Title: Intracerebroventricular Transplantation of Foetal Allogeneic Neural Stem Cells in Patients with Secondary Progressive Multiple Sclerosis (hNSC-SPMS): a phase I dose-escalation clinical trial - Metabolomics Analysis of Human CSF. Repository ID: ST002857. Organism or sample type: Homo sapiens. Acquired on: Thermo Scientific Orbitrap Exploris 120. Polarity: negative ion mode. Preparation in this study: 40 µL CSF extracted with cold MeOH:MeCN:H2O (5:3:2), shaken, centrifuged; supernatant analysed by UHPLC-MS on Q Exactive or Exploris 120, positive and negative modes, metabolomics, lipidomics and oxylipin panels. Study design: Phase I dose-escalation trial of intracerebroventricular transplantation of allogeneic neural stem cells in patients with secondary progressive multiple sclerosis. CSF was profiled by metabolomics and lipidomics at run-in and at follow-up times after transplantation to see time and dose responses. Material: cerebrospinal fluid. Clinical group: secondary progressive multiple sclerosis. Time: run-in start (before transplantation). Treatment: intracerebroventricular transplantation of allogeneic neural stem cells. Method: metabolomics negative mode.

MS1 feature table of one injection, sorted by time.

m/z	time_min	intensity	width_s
945.183	2.54	9.7e4	5
929.132	2.54	9.0e4	2
956.121	2.54	7.8e4	2
213.186	2.55	5.5e5	1
315.058	2.55	3.3e5	1
838.185	2.55	9.6e4	2
785.053	2.55	1.5e5	2
510.060	2.55	5.1e5	1
524.063	2.55	4.1e5	1
487.034	2.55	3.4e5	1
651.086	2.55	3.4e5	2
650.089	2.55	3.4e5	1
525.059	2.55	2.6e5	2
659.027	2.55	2.1e5	2
537.096	2.55	1.2e5	1
450.060	2.56	5.7e5	1
226.007	2.56	3.6e5	1
900.182	2.56	1.4e5	4
391.019	2.56	9.6e5	1
599.114	2.56	6.8e5	1
451.040	2.56	2.5e5	1
509.064	2.56	2.2e5	2
553.109	2.57	1.2e6	1
671.045	2.57	9.3e5	1
226.062	2.57	5.3e5	1
954.124	2.57	4.4e5	3
875.160	2.57	4.0e5	4
150.009	2.57	1.2e6	1
834.190	2.57	1.0e6	6
727.084	2.57	1.0e6	1
299.026	2.57	9.9e5	2
91.021	2.57	9.2e5	1
835.188	2.57	9.0e5	6
725.087	2.57	7.5e5	1
74.991	2.57	5.1e5	1
815.179	2.57	4.0e5	3
286.065	2.57	3.8e5	2
714.508	2.57	3.4e5	2
374.045	2.57	3.1e5	2
136.863	2.57	3.1e5	5
748.529	2.57	2.8e5	2
299.081	2.57	2.7e5	3
839.563	2.57	2.0e5	3
211.046	2.58	1.5e6	1
132.868	2.58	1.1e6	6
227.022	2.58	8.1e5	1
511.115	2.58	5.7e5	1
551.148	2.58	5.4e5	1
201.957	2.58	4.2e5	2
74.990	2.58	4.1e5	2
160.937	2.58	3.5e5	14
107.923	2.58	3.2e5	2
300.026	2.58	2.9e5	4
790.539	2.58	4.3e5	2
930.133	2.58	3.0e5	7
766.539	2.58	2.2e5	3
100.926	2.58	1.9e5	3
896.184	2.59	1.2e6	5
722.513	2.59	1.1e6	2
931.131	2.59	4.1e5	6
595.102	2.59	3.9e5	2
68.996	2.59	3.3e5	12
654.085	2.59	2.8e5	2
509.362	2.59	1.0e6	1
136.892	2.59	1.0e6	2
339.212	2.59	1.0e6	1
808.133	2.59	8.3e5	5
401.164	2.59	8.2e5	1
951.125	2.59	7.8e5	5
213.186	2.59	6.0e5	1
750.544	2.59	4.4e5	1
135.895	2.59	3.6e5	1
425.071	2.59	2.2e5	2
945.182	2.59	2.2e5	1
433.103	2.60	1.6e5	2
645.130	2.60	1.5e5	2
587.339	2.60	1.4e5	4
720.149	2.60	1.4e5	3
125.900	2.60	2.2e5	2
136.863	2.60	2.8e5	2
375.042	2.60	1.4e5	2
301.023	2.60	7.8e4	2
445.085	2.61	1.4e6	1
513.088	2.61	7.4e5	1
523.117	2.61	6.6e5	1
537.132	2.61	3.6e5	1
387.061	2.61	3.4e5	1
477.111	2.61	2.4e5	1
366.221	2.61	1.1e5	2
291.200	2.61	1.1e5	2
647.110	2.61	9.9e5	1
748.134	2.61	7.4e5	6
449.060	2.61	7.1e5	1
357.014	2.61	6.1e5	1
729.178	2.61	2.5e5	3
600.110	2.61	2.5e5	1
576.088	2.61	2.2e5	1
411.170	2.61	1.6e5	6
855.597	2.61	8.7e4	2
861.075	2.62	1.2e6	5
